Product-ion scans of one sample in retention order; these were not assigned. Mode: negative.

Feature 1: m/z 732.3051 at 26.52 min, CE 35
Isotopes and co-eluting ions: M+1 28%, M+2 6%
strong (>30%): 714.342
medium (5-30%): 467.295 369.259
weak (<5%): 696.467

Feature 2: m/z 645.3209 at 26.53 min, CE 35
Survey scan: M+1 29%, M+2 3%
strong (>30%): 601.395
weak (<5%): 615.312 571.417 627.407

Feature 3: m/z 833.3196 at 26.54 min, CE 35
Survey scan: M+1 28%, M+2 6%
strong (>30%): 735.385
medium (5-30%): 522.377 718.476 717.381
weak (<5%): 435.395 705.454 815.429

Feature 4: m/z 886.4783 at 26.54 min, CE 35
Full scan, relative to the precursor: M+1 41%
strong (>30%): 842.533 843.493

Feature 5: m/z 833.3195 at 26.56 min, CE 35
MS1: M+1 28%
strong (>30%): 735.411
medium (5-30%): 522.375 718.482
weak (<5%): 717.421 435.406 705.505 815.408

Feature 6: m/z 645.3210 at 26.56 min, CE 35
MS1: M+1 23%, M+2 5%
strong (>30%): 601.372
weak (<5%): 571.466 627.415 615.324

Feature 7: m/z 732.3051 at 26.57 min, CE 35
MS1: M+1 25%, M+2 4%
strong (>30%): 714.301
medium (5-30%): 467.309 369.342
weak (<5%): 696.355

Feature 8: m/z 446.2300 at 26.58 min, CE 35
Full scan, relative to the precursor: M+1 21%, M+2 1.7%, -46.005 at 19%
strong (>30%): 416.275 402.310
medium (5-30%): 372.309 428.342 217.113
weak (<5%): 285.143 187.099 197.046 297.144 398.319

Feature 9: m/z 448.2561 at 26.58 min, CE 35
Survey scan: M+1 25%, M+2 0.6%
strong (>30%): 186.018 288.229 145.105 202.078
medium (5-30%): 432.370 289.286 187.047 258.173 430.327 245.163 332.320 263.134 404.380 302.257
weak (<5%): 153.024 262.189 349.348 203.146 158.036 407.268 257.212 431.409

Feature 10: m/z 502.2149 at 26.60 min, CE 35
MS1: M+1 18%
strong (>30%): 484.247
medium (5-30%): 369.327 467.334 466.311
weak (<5%): 449.202

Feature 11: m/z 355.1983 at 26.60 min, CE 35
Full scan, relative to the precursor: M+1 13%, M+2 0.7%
strong (>30%): 337.245
medium (5-30%): 144.991 127.016 209.148 311.374
weak (<5%): 127.923 242.165 198.092

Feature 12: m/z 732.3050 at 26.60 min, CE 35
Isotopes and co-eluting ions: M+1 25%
strong (>30%): 714.386
medium (5-30%): 713.780 467.343 696.266 369.296

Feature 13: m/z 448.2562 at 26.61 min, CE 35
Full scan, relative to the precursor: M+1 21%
strong (>30%): 186.010 288.216 144.995 202.178
medium (5-30%): 432.390 289.259 404.344 187.138 332.267 245.214 430.353 263.134 302.123 258.245 349.325 262.184 153.091
weak (<5%): 407.363 158.048 405.363 146.099 203.136

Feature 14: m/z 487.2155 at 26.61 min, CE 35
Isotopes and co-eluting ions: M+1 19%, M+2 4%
strong (>30%): 355.244 470.225 469.276 224.137 356.172
medium (5-30%): 259.176 338.205 452.287 453.320
weak (<5%): 468.325 373.166 337.221 339.112 397.284 436.131 242.226 478.017 442.477 357.144 210.057 227.169

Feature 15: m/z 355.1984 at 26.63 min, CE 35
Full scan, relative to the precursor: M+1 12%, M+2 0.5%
strong (>30%): 337.244
medium (5-30%): 127.050 145.088 209.222 311.252
weak (<5%): 127.933 242.174

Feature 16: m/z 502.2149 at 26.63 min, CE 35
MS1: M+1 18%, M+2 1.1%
strong (>30%): 484.280
medium (5-30%): 369.352 467.295 466.271

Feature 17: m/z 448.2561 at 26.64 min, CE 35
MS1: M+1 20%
strong (>30%): 186.017 288.226 145.134
medium (5-30%): 202.103 258.213 289.188 404.358 332.173 187.046 430.344 432.257 245.211 263.139 302.204 153.049 349.294
weak (<5%): 262.189 158.147 407.313 405.447 259.230 333.318

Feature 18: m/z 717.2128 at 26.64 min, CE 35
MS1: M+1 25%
strong (>30%): 619.217 490.172 343.233 292.180 673.339
medium (5-30%): 698.468 379.240 699.497 361.109 471.897 299.305 629.471 686.506
weak (<5%): 643.703 680.444 331.097 325.094 274.295 215.095 569.399 551.216 708.637

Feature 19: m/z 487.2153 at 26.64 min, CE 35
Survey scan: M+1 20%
strong (>30%): 355.240 470.235 469.183 224.172 356.223
medium (5-30%): 259.181 452.374 338.213 373.205 227.096
weak (<5%): 449.340 241.139 453.367 210.149 241.985 478.107 371.338 448.423 397.177 357.375

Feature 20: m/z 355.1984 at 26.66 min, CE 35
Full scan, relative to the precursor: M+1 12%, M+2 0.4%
strong (>30%): 337.215
medium (5-30%): 126.989 144.982 209.203 311.299
weak (<5%): 128.009 242.215

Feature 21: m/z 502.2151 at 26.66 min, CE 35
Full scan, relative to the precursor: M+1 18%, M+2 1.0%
strong (>30%): 484.251
medium (5-30%): 369.327 467.306 466.269
weak (<5%): 449.253

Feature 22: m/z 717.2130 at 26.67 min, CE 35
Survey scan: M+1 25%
strong (>30%): 619.246 490.099 292.186 343.211
medium (5-30%): 673.435 698.524 379.336 299.218 672.834 472.130 361.121 699.496 629.434 274.147
weak (<5%): 325.070 331.185 215.085 569.377 686.367 680.451 643.959

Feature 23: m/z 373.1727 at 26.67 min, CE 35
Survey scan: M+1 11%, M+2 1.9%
strong (>30%): 355.194 356.200 224.113
medium (5-30%): 242.048 210.087 144.992 227.153 337.222
weak (<5%): 338.131

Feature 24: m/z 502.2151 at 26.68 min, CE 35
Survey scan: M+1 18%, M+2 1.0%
strong (>30%): 485.304
medium (5-30%): 484.261 468.242 370.320 467.297
weak (<5%): 369.283 459.448

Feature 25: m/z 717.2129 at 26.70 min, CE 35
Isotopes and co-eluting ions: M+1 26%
strong (>30%): 619.277 490.128 343.132 292.185
medium (5-30%): 673.300 379.315 698.408 361.174 472.048 699.354 299.209 274.142
weak (<5%): 215.091 325.189 686.489 569.478 331.130 708.424 629.475

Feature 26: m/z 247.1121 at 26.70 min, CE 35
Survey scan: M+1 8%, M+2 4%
strong (>30%): 199.081
medium (5-30%): 155.091 148.033
weak (<5%): 203.191

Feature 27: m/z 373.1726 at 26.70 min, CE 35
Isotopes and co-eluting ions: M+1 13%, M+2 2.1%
strong (>30%): 355.198 356.214 224.071
medium (5-30%): 242.174 145.111 209.967
weak (<5%): 226.998 338.244 337.205

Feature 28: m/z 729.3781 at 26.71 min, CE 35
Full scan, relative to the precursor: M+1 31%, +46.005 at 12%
strong (>30%): 711.409
medium (5-30%): 469.311 354.367 451.268
weak (<5%): 712.410 372.323 336.348 600.411 563.324 693.388 562.390 614.481

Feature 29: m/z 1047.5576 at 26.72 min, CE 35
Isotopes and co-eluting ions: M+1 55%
strong (>30%): 918.608
medium (5-30%): 900.604
weak (<5%): 773.628 856.579 1029.393 857.664 790.350 394.368 562.298

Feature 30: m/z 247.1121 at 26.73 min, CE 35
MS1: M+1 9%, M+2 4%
strong (>30%): 199.065
medium (5-30%): 155.140 147.974
weak (<5%): 203.142

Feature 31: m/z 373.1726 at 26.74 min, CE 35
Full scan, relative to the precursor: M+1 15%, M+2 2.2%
strong (>30%): 355.259 356.296
medium (5-30%): 224.088 242.062 145.098 210.129
weak (<5%): 227.179 338.171 337.350

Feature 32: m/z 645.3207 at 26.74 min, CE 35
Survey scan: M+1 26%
strong (>30%): 601.403 602.352
weak (<5%): 571.440 627.378 628.362 615.380

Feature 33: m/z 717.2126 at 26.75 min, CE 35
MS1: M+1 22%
strong (>30%): 619.252 490.126 343.130 292.183
medium (5-30%): 620.239 673.305 491.320 299.230 379.214 361.084 344.213 471.956 293.230 274.186 699.458 708.518
weak (<5%): 215.070 700.310 300.300 331.032 362.139 325.121

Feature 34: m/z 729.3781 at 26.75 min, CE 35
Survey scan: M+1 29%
strong (>30%): 711.440 469.380
medium (5-30%): 354.386 451.284 712.432 563.355
weak (<5%): 600.449 336.284 693.390 614.365 372.286 582.358

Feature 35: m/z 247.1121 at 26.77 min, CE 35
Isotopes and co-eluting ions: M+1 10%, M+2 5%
strong (>30%): 199.075
medium (5-30%): 155.139
weak (<5%): 148.000 203.201

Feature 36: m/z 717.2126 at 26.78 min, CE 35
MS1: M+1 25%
strong (>30%): 619.249 490.152 292.207 343.166
medium (5-30%): 620.344 379.312 472.028 491.229 673.329 344.236 361.064 299.190 293.296 699.443
weak (<5%): 325.144 274.310 674.382 708.674 215.200

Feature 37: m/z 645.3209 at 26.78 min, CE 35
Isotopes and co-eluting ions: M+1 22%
strong (>30%): 601.397 602.386
weak (<5%): 571.408 627.364 628.352 615.386

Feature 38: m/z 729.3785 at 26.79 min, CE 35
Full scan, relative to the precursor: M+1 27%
strong (>30%): 711.427 469.302
medium (5-30%): 354.277 451.293 336.208
weak (<5%): 712.396 600.409 563.423 372.332 693.415 614.444

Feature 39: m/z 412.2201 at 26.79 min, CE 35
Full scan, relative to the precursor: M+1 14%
strong (>30%): 266.240
medium (5-30%): 242.198 394.258 248.197 224.102 126.950 209.183
weak (<5%): 368.290 198.137 206.186

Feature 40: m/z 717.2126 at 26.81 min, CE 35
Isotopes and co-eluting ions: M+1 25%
strong (>30%): 619.283 490.119 343.141 292.201
medium (5-30%): 620.303 491.299 379.232 360.970 344.233 673.337 472.170 293.272 299.228
weak (<5%): 274.277 699.388 380.276 674.286 700.310 325.200 362.167 331.158 215.027

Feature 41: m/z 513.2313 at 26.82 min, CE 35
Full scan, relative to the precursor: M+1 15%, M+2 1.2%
strong (>30%): 384.251
medium (5-30%): 366.264 496.365 327.188 300.162 495.225
weak (<5%): 367.351

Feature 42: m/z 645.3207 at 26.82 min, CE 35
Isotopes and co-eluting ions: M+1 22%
strong (>30%): 601.409 602.386
weak (<5%): 627.379 615.390 571.454

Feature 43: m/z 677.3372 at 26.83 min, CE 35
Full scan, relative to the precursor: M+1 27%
strong (>30%): 659.397 321.080 660.373 523.395 277.209 412.295
medium (5-30%): 540.411 616.423 281.262 242.164 532.402 658.281 531.473 260.221 633.551 549.505 263.122 548.401 512.245 506.514 586.584 246.201

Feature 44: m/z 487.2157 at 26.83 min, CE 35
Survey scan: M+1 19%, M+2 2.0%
strong (>30%): 355.246 470.253 469.225 224.128 356.166
medium (5-30%): 259.141 338.215 453.208 452.255 373.196
weak (<5%): 241.207 435.301 442.243 242.193 397.183 451.065 210.160 478.050 372.332 227.102

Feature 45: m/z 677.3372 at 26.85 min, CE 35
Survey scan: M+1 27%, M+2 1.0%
strong (>30%): 659.446 321.152 277.278
medium (5-30%): 412.373 660.521 658.350 523.454 616.534 281.146 532.464 540.359 394.314 242.254 633.485 531.180 615.420 549.436 396.366 260.202 263.256 266.154 596.355

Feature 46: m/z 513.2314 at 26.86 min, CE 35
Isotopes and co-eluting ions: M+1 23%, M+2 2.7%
strong (>30%): 384.251
medium (5-30%): 366.236 327.293 496.311
weak (<5%): 495.292 300.195 367.300 471.339 479.268

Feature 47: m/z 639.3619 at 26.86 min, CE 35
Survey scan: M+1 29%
strong (>30%): 261.150
medium (5-30%): 240.254 359.378 394.368 595.503 398.246 232.120 233.257 188.150 257.228 354.362 377.228 621.457
weak (<5%): 266.216 511.413 603.483 541.524 283.182 222.161 337.085 510.314 238.220

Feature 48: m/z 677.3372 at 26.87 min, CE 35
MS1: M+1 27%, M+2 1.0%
strong (>30%): 659.423 660.403 321.163 412.318
medium (5-30%): 277.263 523.421 629.937 281.239 549.448 532.443 242.090 616.439 615.545 661.415 540.254 479.249 413.328 322.223 304.231 633.454 396.397 303.368

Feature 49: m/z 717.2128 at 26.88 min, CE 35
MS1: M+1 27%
strong (>30%): 620.248 491.204
medium (5-30%): 293.188 292.263 344.155 621.301 343.157 490.149 674.337 473.138 492.219 380.312 379.275 675.413 362.106 300.207 700.356
weak (<5%): 345.138 701.249 361.104 709.477 294.270

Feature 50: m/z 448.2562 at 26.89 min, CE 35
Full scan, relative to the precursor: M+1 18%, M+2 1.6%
strong (>30%): 186.007 288.190 417.303
medium (5-30%): 145.041 202.191 430.377 403.328 332.331 404.356 258.177 263.223 245.221 302.227 373.267 418.364 429.435 349.260 262.282 153.058
weak (<5%): 217.158 184.134 158.101

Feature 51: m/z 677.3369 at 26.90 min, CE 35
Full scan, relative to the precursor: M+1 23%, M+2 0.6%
strong (>30%): 659.412 321.132 412.351
medium (5-30%): 523.395 660.447 277.233 658.333 281.162 532.373 242.215 540.366 396.380 616.422 633.536 263.208 303.268 548.273 615.510 304.252 394.329 531.423 260.133

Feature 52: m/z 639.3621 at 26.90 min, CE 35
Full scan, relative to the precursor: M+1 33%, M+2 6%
strong (>30%): 261.137
medium (5-30%): 232.227 595.530 240.184 359.336 398.358 621.404 377.272 188.199 394.197 233.175 511.514 266.176 395.330
weak (<5%): 354.317 603.508 622.461 337.176 515.403 508.948 349.346 222.246

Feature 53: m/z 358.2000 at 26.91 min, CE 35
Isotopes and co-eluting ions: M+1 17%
strong (>30%): 229.161 127.982 209.074
medium (5-30%): 314.279 339.197 130.079 340.207
weak (<5%): 146.075

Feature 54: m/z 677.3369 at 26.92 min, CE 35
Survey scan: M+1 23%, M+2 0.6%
strong (>30%): 659.419 321.124 660.408 412.359 277.142
medium (5-30%): 281.268 549.445 523.390 322.213 524.454 661.457 532.460 616.615 629.939 615.650 531.368 304.253 242.127 303.180 617.548 633.429 540.550

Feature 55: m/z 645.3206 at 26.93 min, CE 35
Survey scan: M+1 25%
strong (>30%): 601.382
weak (<5%): 571.485 627.365 615.418

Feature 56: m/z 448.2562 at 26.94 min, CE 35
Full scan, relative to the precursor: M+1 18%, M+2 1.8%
strong (>30%): 186.066 288.130 417.300 145.050
medium (5-30%): 403.274 202.132 430.342 404.336 373.227 332.300 245.220 418.293 416.317 258.141 153.076 429.311 302.242
weak (<5%): 263.068 262.212 217.115 349.281 402.175

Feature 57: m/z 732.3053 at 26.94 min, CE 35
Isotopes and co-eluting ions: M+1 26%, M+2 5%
strong (>30%): 714.284
medium (5-30%): 467.272 369.188 696.267

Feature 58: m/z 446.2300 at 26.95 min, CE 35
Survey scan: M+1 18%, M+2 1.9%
strong (>30%): 416.359 402.264
medium (5-30%): 372.275 428.331 217.096
weak (<5%): 285.046 187.083 297.103 197.098 398.357

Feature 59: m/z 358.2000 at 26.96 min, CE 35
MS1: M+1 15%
strong (>30%): 229.176 128.010 209.181
medium (5-30%): 314.254 130.024
weak (<5%): 340.350 145.987 339.312

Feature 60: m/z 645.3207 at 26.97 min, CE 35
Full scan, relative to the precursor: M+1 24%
strong (>30%): 601.360
weak (<5%): 571.434 627.404 615.448

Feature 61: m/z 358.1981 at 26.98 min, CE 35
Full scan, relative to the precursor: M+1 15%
strong (>30%): 229.098 128.031 209.118
medium (5-30%): 314.325 130.049
weak (<5%): 145.907 340.271 339.297

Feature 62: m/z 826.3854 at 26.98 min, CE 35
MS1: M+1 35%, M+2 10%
strong (>30%): 782.422
medium (5-30%): 764.426 636.417 808.329
weak (<5%): 468.405

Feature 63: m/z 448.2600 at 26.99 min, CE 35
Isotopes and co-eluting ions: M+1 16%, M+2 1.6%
strong (>30%): 186.027 417.298 288.302 145.033 403.277 202.076
medium (5-30%): 418.422 430.358 416.513 404.341 332.261 429.324 373.307 245.042 217.184 258.210 302.221 402.334 263.201
weak (<5%): 153.029 349.295 262.243

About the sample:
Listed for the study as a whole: food metagenome, blank sample
MS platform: LTQ-FT (Thermo Fisher Scientific)
Run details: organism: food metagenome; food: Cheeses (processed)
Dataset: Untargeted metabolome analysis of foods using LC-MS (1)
